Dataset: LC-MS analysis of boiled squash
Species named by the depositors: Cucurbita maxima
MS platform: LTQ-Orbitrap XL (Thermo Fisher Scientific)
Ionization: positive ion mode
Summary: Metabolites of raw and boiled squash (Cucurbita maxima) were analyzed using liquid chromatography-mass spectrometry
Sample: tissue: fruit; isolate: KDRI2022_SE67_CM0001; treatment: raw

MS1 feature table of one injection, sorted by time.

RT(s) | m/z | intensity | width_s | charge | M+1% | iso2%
754 | 214.048 | 7.2e4 | 7 | - | - | -
754 | 198.074 | 7.0e4 | 9 | - | - | -
755 | 478.228 | 3.2e5 | 9 | 1 | 18 | -
755 | 939.458 | 2.7e5 | 19 | - | - | -
755 | 130.086 | 1.8e5 | 16 | - | - | -
755 | 456.207 | 1.7e5 | 13 | 1 | 30 | -
755 | 546.276 | 1.7e5 | 9 | - | - | -
755 | 423.234 | 1.4e5 | 9 | - | - | -
755 | 393.132 | 1.3e5 | 7 | - | - | -
755 | 263.196 | 1.0e5 | 6 | - | - | -
755 | 470.153 | 7.7e4 | 6 | - | - | -
755 | 333.220 | 7.0e4 | 9 | - | - | -
755 | 1232.792 | 7.0e4 | 10 | 1 | 103 | -
756 | 206.102 | 1.9e5 | 9 | - | - | -
758 | 382.207 | 3.6e5 | 10 | 1 | 18 | 26
758 | 292.139 | 2.9e5 | 16 | 1 | 18 | -
758 | 1089.361 | 1.7e5 | 6 | - | - | -
758 | 471.245 | 1.4e5 | 7 | - | - | -
759 | 138.091 | 2.8e5 | 7 | - | - | -
759 | 707.273 | 2.5e5 | 9 | 1 | 27 | -
759 | 1017.982 | 2.1e5 | 7 | 2 | 93 | -
759 | 121.065 | 1.1e5 | 10 | - | - | -
759 | 390.212 | 1.1e5 | 9 | - | - | -
759 | 1024.415 | 9.9e4 | 7 | 1 | 61 | -
759 | 693.082 | 7.5e4 | 7 | - | - | -
759 | 438.123 | 7.1e4 | 10 | - | - | -
761 | 578.194 | 4.3e5 | 9 | 1 | 19 | -
761 | 668.262 | 1.6e5 | 7 | 1 | 25 | -
762 | 756.278 | 1.4e5 | 6 | 1 | 34 | -
762 | 762.268 | 7.5e4 | 7 | - | - | -
762 | 342.139 | 7.2e4 | 8 | - | - | -
764 | 237.087 | 6.3e5 | 8 | 1 | 11 | -
764 | 233.149 | 5.4e5 | 8 | - | - | -
764 | 434.202 | 1.8e5 | 14 | 1 | 20 | -
764 | 472.239 | 1.4e5 | 14 | 1 | 18 | -
764 | 253.121 | 1.0e5 | 11 | - | - | -
764 | 235.175 | 7.9e4 | 40 | - | - | -
765 | 529.207 | 6.6e5 | 6 | 1 | 22 | -
765 | 127.039 | 3.5e5 | 37 | - | - | -
765 | 527.231 | 3.4e5 | 6 | 1 | 18 | -
765 | 217.107 | 3.1e5 | 9 | - | - | -
765 | 415.181 | 2.7e5 | 9 | - | - | -
765 | 364.160 | 2.6e5 | 8 | 1 | 13 | -
765 | 280.088 | 1.8e5 | 9 | 2 | 21 | -
765 | 398.162 | 1.5e5 | 6 | 2 | 35 | -
765 | 406.148 | 1.3e5 | 6 | - | - | -
765 | 272.101 | 1.3e5 | 9 | - | - | -
765 | 199.096 | 9.6e4 | 9 | - | - | -
765 | 549.213 | 9.4e4 | 6 | - | - | -
765 | 532.208 | 8.7e4 | 6 | - | - | -
765 | 512.197 | 8.6e4 | 6 | - | - | -
765 | 581.244 | 8.4e4 | 8 | 1 | 23 | -
765 | 353.053 | 7.4e4 | 12 | - | - | -
767 | 268.139 | 5.1e5 | 9 | 1 | 10 | 15
767 | 446.152 | 4.3e5 | 8 | 1 | 16 | -
767 | 251.112 | 1.7e5 | 9 | - | - | -
767 | 503.233 | 1.6e5 | 8 | 1 | 20 | -
767 | 152.057 | 1.4e5 | 8 | - | - | -
767 | 273.094 | 1.0e5 | 9 | - | - | -
770 | 386.202 | 2.6e5 | 8 | 1 | 13 | -
770 | 235.185 | 1.4e5 | 58 | - | - | -
770 | 474.160 | 1.4e5 | 8 | 1 | 16 | -
770 | 191.103 | 1.3e5 | 8 | - | - | -
770 | 295.102 | 1.2e5 | 7 | - | - | -
770 | 439.123 | 8.5e4 | 8 | - | - | -
770 | 421.113 | 7.5e4 | 7 | - | - | -
770 | 400.182 | 7.1e4 | 7 | - | - | -
772 | 259.129 | 1.2e5 | 8 | - | - | -
773 | 267.097 | 2.2e5 | 8 | - | - | -
775 | 252.109 | 3.5e5 | 6 | 1 | 11 | -
775 | 186.076 | 1.5e5 | 11 | - | - | -
775 | 204.087 | 1.5e5 | 15 | - | - | -
775 | 278.171 | 1.0e5 | 13 | - | - | -
775 | 328.139 | 1.0e5 | 10 | - | - | -
777 | 210.076 | 1.8e5 | 8 | - | - | -
777 | 235.175 | 1.0e5 | 42 | - | - | -
778 | 233.113 | 4.0e5 | 11 | 1 | 7 | 17
778 | 166.554 | 1.3e5 | 28 | - | - | -
778 | 253.121 | 1.1e5 | 11 | - | - | -
780 | 253.132 | 3.1e5 | 8 | - | - | -
780 | 130.086 | 2.2e5 | 13 | - | - | -
780 | 504.192 | 2.0e5 | 13 | 1 | 22 | -
780 | 190.071 | 1.6e5 | 11 | - | - | -
780 | 255.095 | 1.5e5 | 8 | - | - | -
780 | 398.162 | 1.5e5 | 8 | - | - | -
780 | 406.148 | 1.1e5 | 8 | 2 | 48 | -
780 | 298.191 | 1.0e5 | 8 | - | - | -
780 | 505.261 | 9.7e4 | 7 | - | - | -
780 | 189.123 | 8.3e4 | 7 | - | - | -
781 | 529.207 | 6.5e5 | 8 | 1 | 20 | -
781 | 217.107 | 3.3e5 | 10 | 1 | 12 | -
781 | 323.092 | 2.0e5 | 23 | 1 | 13 | -
781 | 270.160 | 8.1e4 | 13 | - | - | -
781 | 297.092 | 8.0e4 | 24 | - | - | -
781 | 270.148 | 8.0e4 | 8 | - | - | -
781 | 559.168 | 7.8e4 | 10 | 1 | 30 | -
781 | 360.047 | 7.8e4 | 24 | - | - | -
781 | 524.222 | 7.5e4 | 8 | - | - | -
783 | 383.145 | 2.8e5 | 10 | 1 | 14 | -
785 | 261.090 | 7.3e4 | 10 | - | - | -
786 | 371.145 | 5.3e5 | 15 | 1 | 18 | -
788 | 216.087 | 9.9e4 | 11 | - | - | -
789 | 416.155 | 1.5e5 | 8 | - | - | -
789 | 353.053 | 7.3e4 | 26 | - | - | -
791 | 277.086 | 2.8e5 | 23 | 1 | 10 | 7
791 | 282.154 | 1.7e5 | 13 | - | - | -
793 | 415.181 | 5.5e5 | 8 | 1 | 17 | -
793 | 527.231 | 4.6e5 | 8 | 1 | 23 | -
793 | 280.088 | 2.1e5 | 11 | - | - | -
793 | 406.148 | 2.0e5 | 8 | 2 | 30 | -
793 | 199.096 | 1.8e5 | 11 | - | - | -
793 | 532.208 | 1.8e5 | 7 | 2 | 44 | -
793 | 174.541 | 1.7e5 | 39 | 2 | 18 | -
793 | 272.101 | 1.7e5 | 10 | - | - | -
793 | 343.196 | 1.6e5 | 7 | - | - | -
793 | 398.162 | 1.4e5 | 8 | 2 | 35 | -
793 | 524.222 | 1.2e5 | 7 | 2 | 49 | -
793 | 549.213 | 1.1e5 | 8 | 1 | 19 | -
793 | 325.113 | 9.7e4 | 8 | - | - | -
793 | 169.086 | 7.6e4 | 23 | - | - | -
794 | 253.133 | 1.5e5 | 10 | - | - | -
794 | 460.202 | 1.3e5 | 10 | 1 | 20 | -
794 | 253.123 | 1.2e5 | 10 | - | - | -
794 | 563.254 | 7.0e4 | 8 | 1 | 32 | -
796 | 221.092 | 4.4e5 | 8 | 1 | 9 | -
796 | 203.081 | 8.4e4 | 10 | - | - | -
798 | 311.127 | 3.2e5 | 10 | 1 | 12 | -
798 | 188.092 | 9.1e4 | 12 | - | - | -
798 | 181.064 | 7.9e4 | 9 | - | - | -
799 | 538.127 | 5.3e5 | 10 | 1 | 17 | 8
799 | 196.154 | 2.4e5 | 12 | 1 | 6 | -
799 | 162.058 | 1.6e5 | 10 | - | - | -
799 | 151.096 | 9.8e4 | 14 | - | - | -
799 | 446.177 | 8.4e4 | 10 | - | - | -
801 | 314.144 | 5.1e5 | 10 | 1 | 9 | -
801 | 358.171 | 2.7e5 | 10 | - | - | -
801 | 293.123 | 2.1e5 | 15 | 1 | 10 | -
801 | 297.118 | 1.3e5 | 8 | - | - | -
801 | 342.176 | 1.1e5 | 10 | - | - | -
801 | 580.206 | 8.5e4 | 14 | 1 | 27 | -
801 | 135.065 | 8.2e4 | 8 | - | - | -
801 | 473.180 | 8.1e4 | 8 | - | - | -
801 | 400.181 | 7.5e4 | 10 | - | - | -
801 | 194.117 | 7.4e4 | 20 | - | - | -
803 | 204.027 | 1.3e5 | 92 | - | - | -
803 | 210.134 | 1.2e5 | 10 | - | - | -
803 | 376.160 | 1.1e5 | 10 | - | - | -
803 | 250.050 | 1.1e5 | 53 | - | - | -
803 | 176.032 | 9.0e4 | 27 | - | - | -
804 | 174.055 | 1.8e5 | 9 | - | - | -
804 | 365.145 | 7.8e4 | 9 | - | - | -
806 | 322.128 | 9.4e4 | 7 | - | - | -
808 | 212.092 | 1.5e5 | 9 | - | - | -
810 | 364.160 | 5.7e5 | 10 | 1 | 16 | -
810 | 355.160 | 4.8e5 | 9 | 1 | 14 | -
810 | 206.102 | 4.1e5 | 9 | 1 | 7 | -
810 | 309.118 | 4.0e5 | 9 | 1 | 11 | 15
810 | 402.197 | 2.5e5 | 10 | 1 | 17 | -
810 | 400.217 | 1.7e5 | 9 | 1 | 19 | -
810 | 407.152 | 1.4e5 | 10 | 1 | 16 | -
810 | 726.339 | 1.3e5 | 7 | - | - | -
810 | 129.055 | 1.3e5 | 9 | - | - | -
810 | 392.191 | 1.1e5 | 10 | 1 | 22 | -
810 | 298.149 | 9.9e4 | 10 | - | - | -
810 | 248.076 | 9.0e4 | 14 | - | - | -
810 | 377.142 | 8.7e4 | 9 | - | - | -
810 | 423.126 | 8.3e4 | 10 | - | - | -
810 | 273.097 | 8.2e4 | 9 | - | - | -
810 | 147.065 | 7.2e4 | 10 | - | - | -
811 | 430.228 | 4.8e5 | 10 | 1 | 17 | -
813 | 429.187 | 1.9e5 | 9 | 1 | 18 | -
813 | 828.314 | 7.6e4 | 9 | 1 | 33 | -
815 | 267.144 | 2.1e5 | 9 | 1 | 9 | -
815 | 312.201 | 1.5e5 | 9 | 1 | 11 | -
815 | 310.186 | 1.3e5 | 9 | 1 | 13 | -
817 | 220.118 | 1.1e5 | 10 | - | - | -
818 | 930.288 | 3.7e5 | 9 | 1 | 45 | 14
818 | 479.116 | 1.6e5 | 10 | 1 | 24 | -
818 | 252.109 | 1.4e5 | 7 | - | - | -
818 | 495.090 | 1.0e5 | 10 | 1 | 26 | -
820 | 502.192 | 6.4e5 | 10 | 1 | 20 | 3
820 | 107.049 | 5.9e5 | 5 | - | - | -
820 | 219.134 | 3.7e5 | 13 | 1 | 9 | -
820 | 328.160 | 3.3e5 | 17 | 1 | 14 | -
820 | 219.086 | 2.7e5 | 9 | - | - | -
820 | 1038.479 | 2.6e5 | 10 | 2 | 99 | -
820 | 282.155 | 2.0e5 | 10 | 1 | 9 | -
820 | 1065.408 | 1.6e5 | 10 | 1 | 47 | 21
820 | 235.175 | 1.1e5 | 45 | - | - | -
820 | 913.261 | 1.1e5 | 7 | 1 | 37 | -
820 | 356.191 | 9.5e4 | 15 | 1 | 18 | -
820 | 784.287 | 9.2e4 | 9 | 1 | 32 | -
820 | 174.076 | 9.0e4 | 27 | - | - | -
820 | 254.123 | 7.9e4 | 9 | - | - | -
822 | 223.118 | 2.5e5 | 7 | - | - | -
822 | 240.144 | 1.4e5 | 7 | - | - | -
822 | 563.176 | 1.3e5 | 8 | 1 | 27 | -
822 | 760.266 | 1.1e5 | 7 | 1 | 38 | -
825 | 332.170 | 1.2e5 | 12 | 1 | 17 | -
825 | 367.211 | 7.3e4 | 10 | - | - | -
827 | 298.114 | 6.8e5 | 10 | 1 | 10 | 3
827 | 153.041 | 1.6e5 | 10 | - | - | -
827 | 269.088 | 1.4e5 | 10 | - | - | -
827 | 590.244 | 1.4e5 | 8 | 1 | 25 | -
827 | 213.091 | 1.2e5 | 6 | - | - | -
827 | 429.139 | 8.8e4 | 8 | 1 | 17 | -
827 | 182.985 | 7.5e4 | 246 | - | - | -
827 | 348.129 | 7.4e4 | 12 | - | - | -
827 | 279.029 | 7.3e4 | 10 | - | - | -
827 | 183.547 | 7.1e4 | 10 | - | - | -
830 | 271.075 | 1.7e5 | 12 | 1 | 13 | -
830 | 235.187 | 8.7e4 | 20 | - | - | -
830 | 146.081 | 7.8e4 | 17 | - | - | -
831 | 540.612 | 4.2e5 | 93 | 3 | 90 | -
831 | 173.076 | 3.8e5 | 9 | 2 | 19 | -
831 | 385.170 | 2.7e5 | 7 | - | - | -
831 | 345.144 | 1.6e5 | 9 | - | - | -
831 | 150.073 | 1.5e5 | 9 | 2 | 16 | -
831 | 402.197 | 1.1e5 | 9 | 1 | 20 | -
831 | 679.265 | 8.5e4 | 7 | 1 | 23 | -
833 | 158.003 | 6.3e5 | 44 | - | - | -
833 | 295.102 | 1.2e5 | 10 | - | - | -
833 | 363.126 | 9.9e4 | 10 | 1 | 16 | 22
833 | 340.150 | 8.5e4 | 10 | - | - | -
835 | 386.202 | 2.5e5 | 9 | 1 | 15 | -
837 | 140.034 | 1.8e5 | 10 | - | - | -
837 | 310.186 | 1.3e5 | 9 | - | - | -
837 | 298.186 | 1.1e5 | 20 | - | - | -
837 | 551.351 | 9.4e4 | 92 | - | - | -
838 | 267.144 | 8.4e4 | 14 | - | - | -
840 | 443.159 | 5.5e5 | 9 | 1 | 18 | 5
840 | 235.175 | 1.5e5 | 54 | - | - | -
840 | 354.176 | 7.4e4 | 10 | - | - | -
842 | 261.090 | 1.4e5 | 8 | 1 | 11 | -
844 | 247.129 | 8.8e4 | 10 | - | - | -
845 | 444.244 | 3.8e5 | 8 | 1 | 20 | -
845 | 309.118 | 1.4e5 | 8 | - | - | -
847 | 413.144 | 5.8e5 | 8 | 1 | 18 | -
847 | 458.202 | 5.3e5 | 8 | 1 | 20 | -
847 | 416.212 | 4.9e5 | 8 | 1 | 14 | -
847 | 377.123 | 3.2e5 | 8 | 1 | 17 | -
847 | 828.350 | 2.8e5 | 8 | 1 | 37 | -
847 | 825.281 | 2.7e5 | 8 | 1 | 39 | -
847 | 1016.484 | 2.1e5 | 10 | 2 | 99 | -
847 | 435.126 | 2.0e5 | 10 | 1 | 18 | -
847 | 842.308 | 1.9e5 | 7 | 1 | 35 | -
847 | 483.108 | 1.7e5 | 8 | 1 | 22 | -
847 | 665.255 | 1.2e5 | 8 | - | - | -
847 | 421.168 | 1.2e5 | 10 | 1 | 14 | -
847 | 451.100 | 9.2e4 | 10 | 1 | 19 | -
847 | 1021.418 | 8.8e4 | 10 | 1 | 51 | -
847 | 472.181 | 7.3e4 | 8 | 1 | 17 | -
847 | 423.144 | 7.1e4 | 8 | - | - | -
848 | 560.183 | 4.6e5 | 8 | 1 | 22 | -
850 | 207.050 | 1.2e5 | 10 | - | - | -
850 | 202.107 | 8.9e4 | 10 | - | - | -
852 | 426.162 | 1.6e5 | 9 | 1 | 20 | -
852 | 224.076 | 1.0e5 | 12 | - | - | -
852 | 414.160 | 1.0e5 | 10 | 1 | 13 | -
852 | 386.129 | 7.1e4 | 10 | - | - | -
854 | 102.091 | 1.7e5 | 121 | - | - | -
854 | 259.129 | 1.2e5 | 9 | - | - | -
855 | 476.176 | 3.7e5 | 7 | 1 | 17 | -
855 | 443.155 | 1.9e5 | 9 | 1 | 24 | -
857 | 344.137 | 1.2e5 | 10 | - | - | -
859 | 223.118 | 2.3e5 | 8 | 1 | 7 | -
859 | 192.065 | 7.7e4 | 6 | - | - | -
860 | 726.339 | 3.7e5 | 6 | 1 | 29 | -
860 | 261.090 | 2.9e5 | 8 | - | - | -
860 | 377.142 | 2.8e5 | 8 | 1 | 12 | -
860 | 355.160 | 2.1e5 | 10 | 1 | 15 | -
860 | 393.115 | 1.9e5 | 8 | - | - | -
860 | 259.081 | 1.8e5 | 8 | - | - | -
860 | 987.492 | 1.8e5 | 8 | 2 | 116 | -
860 | 163.060 | 1.8e5 | 8 | - | - | -
860 | 379.118 | 1.3e5 | 8 | - | - | -
860 | 731.295 | 1.3e5 | 6 | - | - | -
860 | 963.434 | 1.0e5 | 8 | 1 | 52 | 17
860 | 205.043 | 8.3e4 | 8 | - | - | -
860 | 181.073 | 7.0e4 | 10 | - | - | -
862 | 190.107 | 1.3e5 | 9 | - | - | -
862 | 250.128 | 7.8e4 | 9 | - | - | -
863 | 192.065 | 3.4e5 | 8 | 1 | 11 | -
863 | 164.071 | 3.2e5 | 8 | 1 | 6 | -
863 | 419.145 | 2.8e5 | 6 | - | - | -
863 | 534.239 | 2.8e5 | 8 | 1 | 25 | -
863 | 622.213 | 2.2e5 | 8 | 1 | 33 | -
863 | 255.134 | 2.2e5 | 9 | - | - | -
863 | 726.281 | 2.1e5 | 6 | 1 | 31 | -
863 | 279.101 | 1.1e5 | 8 | - | - | -
863 | 454.134 | 1.1e5 | 6 | - | - | -
865 | 628.260 | 5.1e5 | 8 | 1 | 27 | -
865 | 419.191 | 3.0e5 | 9 | 1 | 16 | -
865 | 221.117 | 1.4e5 | 9 | 1 | 17 | -
865 | 210.080 | 1.2e5 | 9 | - | - | -
865 | 245.065 | 1.0e5 | 9 | - | - | -
865 | 239.128 | 9.1e4 | 6 | - | - | -
865 | 227.055 | 9.0e4 | 9 | - | - | -
865 | 557.198 | 8.3e4 | 8 | 1 | 20 | -
866 | 436.218 | 6.0e5 | 8 | 1 | 18 | -
866 | 464.249 | 1.3e5 | 9 | 1 | 19 | -
866 | 365.155 | 8.8e4 | 11 | - | - | -
870 | 286.074 | 3.4e5 | 8 | 1 | 11 | -
870 | 206.102 | 7.7e4 | 8 | - | - | -
871 | 402.197 | 1.8e5 | 7 | 1 | 14 | -
871 | 399.186 | 1.1e5 | 8 | - | - | -
871 | 297.108 | 1.0e5 | 8 | - | - | -
871 | 430.228 | 9.5e4 | 7 | - | - | -
873 | 121.086 | 1.4e5 | 9 | - | - | -
873 | 370.172 | 1.4e5 | 7 | - | - | -
873 | 235.185 | 1.3e5 | 46 | - | - | -
873 | 397.170 | 1.1e5 | 9 | - | - | -
873 | 272.095 | 8.2e4 | 9 | - | - | -
873 | 354.139 | 8.0e4 | 9 | - | - | -
875 | 328.139 | 1.4e5 | 19 | - | - | -
875 | 436.181 | 9.7e4 | 9 | - | - | -
878 | 492.184 | 1.8e5 | 6 | 1 | 22 | -
880 | 120.081 | 4.9e5 | 5 | - | - | -
880 | 215.103 | 1.2e5 | 11 | - | - | -
880 | 260.160 | 9.1e4 | 9 | - | - | -
881 | 413.202 | 1.7e5 | 8 | 1 | 18 | -
881 | 470.223 | 9.6e4 | 9 | 1 | 33 | -
881 | 310.186 | 9.6e4 | 8 | - | - | -
883 | 415.171 | 2.7e5 | 6 | 1 | 17 | -
883 | 442.192 | 2.6e5 | 8 | 1 | 14 | -
883 | 421.113 | 7.3e4 | 9 | - | - | -
884 | 447.147 | 3.0e5 | 7 | 1 | 19 | -
884 | 494.205 | 2.5e5 | 7 | - | - | -
884 | 372.186 | 2.4e5 | 7 | 1 | 12 | 9
884 | 463.121 | 2.1e5 | 7 | 1 | 16 | -
884 | 417.126 | 1.9e5 | 9 | 1 | 15 | -
884 | 430.207 | 1.2e5 | 7 | - | - | -
884 | 578.281 | 1.1e5 | 6 | - | - | -
884 | 474.160 | 1.0e5 | 9 | - | - | -
884 | 403.102 | 7.6e4 | 11 | - | - | -
886 | 622.213 | 5.4e5 | 7 | 1 | 28 | 6
886 | 492.190 | 1.9e5 | 6 | - | - | -
886 | 131.049 | 1.2e5 | 6 | - | - | -
887 | 149.060 | 5.7e5 | 8 | 1 | 7 | -
887 | 261.087 | 2.9e5 | 11 | 1 | 10 | -
887 | 331.165 | 2.8e5 | 8 | 1 | 18 | -
887 | 685.281 | 1.1e5 | 6 | - | - | -
887 | 1266.776 | 8.4e4 | 11 | 1 | 82 | 30
889 | 420.126 | 4.0e5 | 9 | 1 | 15 | 6
889 | 427.228 | 1.8e5 | 11 | 1 | 22 | -
889 | 785.316 | 1.7e5 | 6 | - | - | -
889 | 1000.997 | 1.4e5 | 9 | 2 | 82 | -
889 | 990.444 | 1.4e5 | 8 | 1 | 40 | -
889 | 928.413 | 1.1e5 | 6 | - | - | -
889 | 355.150 | 9.5e4 | 8 | - | - | -
889 | 148.076 | 7.7e4 | 8 | - | - | -
889 | 608.234 | 7.5e4 | 6 | - | - | -
889 | 590.194 | 7.2e4 | 6 | - | - | -
890 | 220.118 | 3.7e5 | 8 | - | - | -
890 | 482.202 | 2.0e5 | 8 | 1 | 30 | -
890 | 406.128 | 1.0e5 | 8 | - | - | -
890 | 166.058 | 8.5e4 | 11 | - | - | -
892 | 560.183 | 2.3e5 | 8 | 1 | 25 | -
892 | 460.181 | 1.4e5 | 8 | 1 | 22 | -
892 | 432.223 | 8.0e4 | 8 | - | - | -
892 | 214.053 | 7.5e4 | 6 | - | - | -
895 | 312.129 | 1.4e5 | 8 | - | - | -
895 | 190.107 | 1.1e5 | 8 | - | - | -
897 | 384.187 | 2.7e5 | 8 | 1 | 19 | -
897 | 486.215 | 1.2e5 | 9 | 1 | 21 | -
897 | 262.092 | 1.2e5 | 9 | - | - | -
898 | 286.074 | 3.6e5 | 8 | 1 | 9 | -
898 | 311.124 | 2.1e5 | 8 | - | - | -
898 | 227.139 | 8.0e4 | 8 | - | - | -
900 | 240.180 | 4.1e5 | 11 | 1 | 12 | -
900 | 409.149 | 1.7e5 | 8 | 1 | 24 | -
900 | 195.123 | 1.5e5 | 11 | - | - | -
900 | 605.303 | 7.6e4 | 8 | 1 | 29 | -
901 | 384.115 | 5.7e5 | 8 | 1 | 15 | -
901 | 307.092 | 4.4e5 | 10 | 1 | 14 | -
901 | 209.092 | 3.6e5 | 10 | 1 | 9 | -
901 | 391.139 | 2.3e5 | 8 | 1 | 23 | -
901 | 231.097 | 2.0e5 | 11 | 1 | 7 | -
901 | 444.186 | 1.3e5 | 8 | 1 | 19 | -
903 | 469.145 | 2.3e5 | 8 | 1 | 18 | -
903 | 368.098 | 2.1e5 | 8 | 1 | 18 | -
903 | 486.172 | 1.4e5 | 10 | 1 | 18 | -
903 | 272.095 | 1.3e5 | 8 | - | - | -
903 | 189.123 | 8.3e4 | 8 | - | - | -
905 | 235.175 | 1.3e5 | 41 | - | - | -
905 | 298.149 | 7.2e4 | 8 | - | - | -
906 | 355.150 | 2.3e5 | 8 | - | - | -
906 | 312.130 | 9.1e4 | 8 | - | - | -
908 | 365.196 | 1.1e5 | 9 | 1 | 21 | -
908 | 310.186 | 7.4e4 | 10 | - | - | -
910 | 399.186 | 1.1e5 | 9 | 1 | 13 | -
911 | 227.103 | 4.1e5 | 10 | 1 | 10 | -
911 | 254.160 | 2.9e5 | 9 | 1 | 9 | -
911 | 339.155 | 1.6e5 | 8 | 1 | 12 | -
911 | 339.128 | 1.4e5 | 8 | 1 | 17 | -
911 | 321.118 | 1.4e5 | 8 | 1 | 13 | -
911 | 384.186 | 1.3e5 | 9 | 1 | 13 | -
911 | 356.155 | 1.3e5 | 8 | - | - | -
911 | 272.160 | 1.2e5 | 10 | - | - | -
911 | 456.143 | 8.5e4 | 9 | - | - | -
